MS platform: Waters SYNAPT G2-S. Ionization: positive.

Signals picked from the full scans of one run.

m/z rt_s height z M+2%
189.056 583 3.5e2 - -
148.011 583 2.2e2 - -
477.254 583 2.1e2 - -
355.122 584 2.9e2 - -
448.248 584 2.7e2 - -
359.156 587 2.1e2 - -
230.051 587 2.3e2 - -
129.100 587 2.2e2 - -
333.140 588 2.7e2 - -
298.102 588 2.2e2 - -
170.126 588 3.8e2 - -
421.223 588 3.2e2 - -
446.259 588 2.8e2 - -
171.110 589 3.7e2 - -
355.124 590 2.9e2 - -
292.135 590 2.5e2 - -
333.144 590 3.4e2 - -
365.205 591 2.6e2 - -
189.054 591 2.9e2 - -
69.033 591 2.0e2 - -
446.264 594 2.6e2 - -
111.090 594 3.9e2 - -
298.103 594 2.2e2 - -
448.243 595 3.0e2 - -
333.142 595 3.7e2 - -
446.259 596 4.0e2 - -
171.110 596 3.2e2 - -
421.233 597 2.5e2 - -
194.114 597 2.3e2 - -
492.270 597 2.1e2 - -
315.130 598 2.4e2 - -
189.055 598 2.5e2 - -
448.248 599 2.1e2 - -
361.171 600 2.2e2 - -
171.111 600 2.9e2 - -
477.254 601 2.7e2 - -
258.110 601 2.2e2 - -
347.157 602 2.1e2 - -
298.101 602 2.2e2 - -
333.140 602 2.7e2 - -
230.048 603 2.1e2 - -
492.272 603 2.2e2 - -
298.105 603 3.4e2 - -
292.135 603 2.3e2 - -
170.127 604 2.9e2 - -
446.255 604 3.4e2 - -
69.033 604 3.0e2 - -
355.124 604 2.9e2 - -
448.243 604 3.1e2 - -
333.141 605 2.2e2 - -
171.110 606 3.1e2 - -
365.205 606 3.2e2 - -
492.268 607 2.0e2 - -
170.126 608 3.1e2 - -
391.194 608 2.2e2 - -
421.231 608 4.2e2 - -
189.054 609 3.4e2 - -
359.155 609 2.8e2 - -
333.142 609 2.3e2 - -
448.250 609 2.6e2 - -
111.089 610 3.2e2 - -
98.975 610 2.3e2 - -
448.242 611 2.8e2 - -
477.253 611 2.2e2 - -
355.123 613 2.6e2 - -
359.158 613 2.4e2 - -
125.105 613 2.4e2 - -
59.060 614 2.5e2 - -
365.202 614 3.0e2 - -
333.145 615 2.2e2 - -
447.247 615 4.1e2 - -
448.250 615 2.1e2 - -
69.032 616 2.2e2 - -
170.125 617 3.3e2 - -
306.131 617 2.1e2 - -
189.055 618 2.9e2 - -
361.171 618 2.1e2 - -
477.256 619 2.5e2 - -
492.271 619 2.6e2 - -
125.105 619 2.2e2 - -
189.055 620 3.7e2 - -
298.102 620 2.1e2 - -
296.088 620 2.5e2 - -
333.141 621 2.7e2 - -
292.136 621 2.2e2 - -
421.232 621 3.6e2 - -
189.055 621 3.6e2 - -
446.264 621 3.0e2 - -
111.090 621 3.3e2 - -
503.282 622 2.7e2 - -
422.227 623 2.4e2 - -
492.273 623 2.3e2 - -
359.159 624 3.1e2 - -
171.109 627 2.5e2 - -
492.276 627 2.3e2 - -
189.056 628 3.6e2 - -
365.206 628 2.5e2 - -
170.126 628 2.5e2 - -
292.132 628 2.3e2 - -
189.053 628 2.7e2 - -
